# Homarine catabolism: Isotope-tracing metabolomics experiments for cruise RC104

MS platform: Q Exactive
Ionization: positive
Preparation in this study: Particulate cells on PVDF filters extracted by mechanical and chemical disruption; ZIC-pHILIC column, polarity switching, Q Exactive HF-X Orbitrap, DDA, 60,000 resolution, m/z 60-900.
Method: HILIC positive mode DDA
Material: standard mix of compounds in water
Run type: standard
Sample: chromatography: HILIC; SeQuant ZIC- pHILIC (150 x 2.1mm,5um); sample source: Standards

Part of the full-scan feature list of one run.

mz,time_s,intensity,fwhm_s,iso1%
86.0799,656,1.4e4,30,-
144.1382,656,1.1e4,47,-
394.0064,656,8.2e3,26,-
99.0921,656,8.2e3,21,-
320.1090,657,3.3e4,25,-
137.0560,657,7.7e3,19,-
211.1076,657,7.6e3,16,-
396.3945,660,1.2e4,26,-
307.9561,660,9.3e3,27,-
227.0623,660,8.4e3,12,-
172.1523,660,7.7e3,13,-
285.1999,661,9.6e3,14,-
160.0124,661,8.7e3,22,-
112.0508,661,7.9e3,15,-
95.0495,663,2.3e4,11,-
169.0471,663,1.1e4,23,-
212.0739,663,1.1e4,33,-
355.3680,663,1.1e4,19,-
173.1284,663,8.4e3,28,-
134.0697,664,2.0e4,20,-
149.1171,664,9.4e3,20,-
239.9638,664,8.8e3,11,-
94.0529,664,7.9e3,21,-
74.0329,666,1.1e4,25,-
146.0923,666,1.0e4,27,-
207.0613,666,9.0e3,22,-
68.0501,667,2.8e4,30,-
235.1038,667,1.5e4,22,-
123.3940,667,1.4e4,22,-
280.9984,667,1.1e4,13,-
336.3257,667,9.2e3,21,-
193.0433,668,1.1e4,13,-
256.2632,668,1.1e4,57,-
242.2224,668,1.1e4,58,-
235.0537,668,9.1e3,14,-
209.0383,668,8.8e3,15,-
137.0559,668,7.9e3,6,-
252.0677,670,1.3e4,21,-
544.9376,670,9.1e3,21,-
83.0381,670,9.0e3,52,-
396.1860,670,8.9e3,7,-
277.1144,670,8.6e3,14,-
115.0592,671,3.6e4,28,-
424.2171,671,1.8e4,12,-
149.0135,671,8.7e3,8,-
136.0215,673,1.4e4,46,-
156.0654,673,1.2e4,25,-
123.0652,673,1.2e4,11,-
647.8834,673,8.8e3,29,-
204.0866,674,2.9e4,20,-
95.0495,674,2.6e4,15,-
87.0639,674,1.4e4,23,-
358.2008,674,1.2e4,13,-
165.0303,674,8.9e3,42,-
123.0547,674,8.6e3,8,-
217.1069,674,7.6e3,23,-
99.0444,675,1.3e4,15,-
215.0880,675,1.1e4,23,-
198.0116,675,1.0e4,45,-
164.0338,675,9.4e3,10,-
93.0218,675,9.2e3,36,-
153.0505,675,8.9e3,65,-
251.0986,675,8.8e3,16,-
226.1800,675,8.8e3,42,-
216.0960,677,1.6e4,31,-
158.0811,677,1.5e4,14,-
116.0344,677,1.3e4,30,-
164.9812,677,1.2e4,18,-
95.0859,677,8.0e3,26,-
173.0920,678,3.9e4,24,-
159.0764,678,2.0e4,25,-
141.0050,678,1.0e4,44,-
129.1025,678,9.4e3,8,-
239.9639,678,9.3e3,9,-
253.9646,678,7.9e3,37,-
132.1038,679,2.0e4,17,-
142.0479,679,1.4e4,44,-
228.2321,679,1.3e4,46,-
97.0053,679,1.2e4,14,-
83.0162,680,3.3e4,11,-
166.0733,680,1.6e4,13,-
226.0340,680,1.6e4,14,-
148.0733,680,1.4e4,11,-
208.0734,680,1.2e4,19,-
212.0738,680,9.5e3,6,-
236.0739,680,8.4e3,16,-
453.9737,680,7.7e3,5,-
230.1022,682,3.0e4,22,-
115.0504,682,1.7e4,17,-
127.0866,682,1.7e4,28,-
543.9405,682,1.7e4,12,-
215.0881,682,1.6e4,32,-
203.0249,682,1.4e4,19,-
97.0013,682,1.1e4,13,-
70.0294,682,8.3e3,10,-
184.0732,683,3.2e4,14,-
90.5261,683,2.9e4,8,-
438.1966,683,1.6e4,17,-
156.1382,683,1.5e4,40,-
312.0160,683,1.3e4,103,-
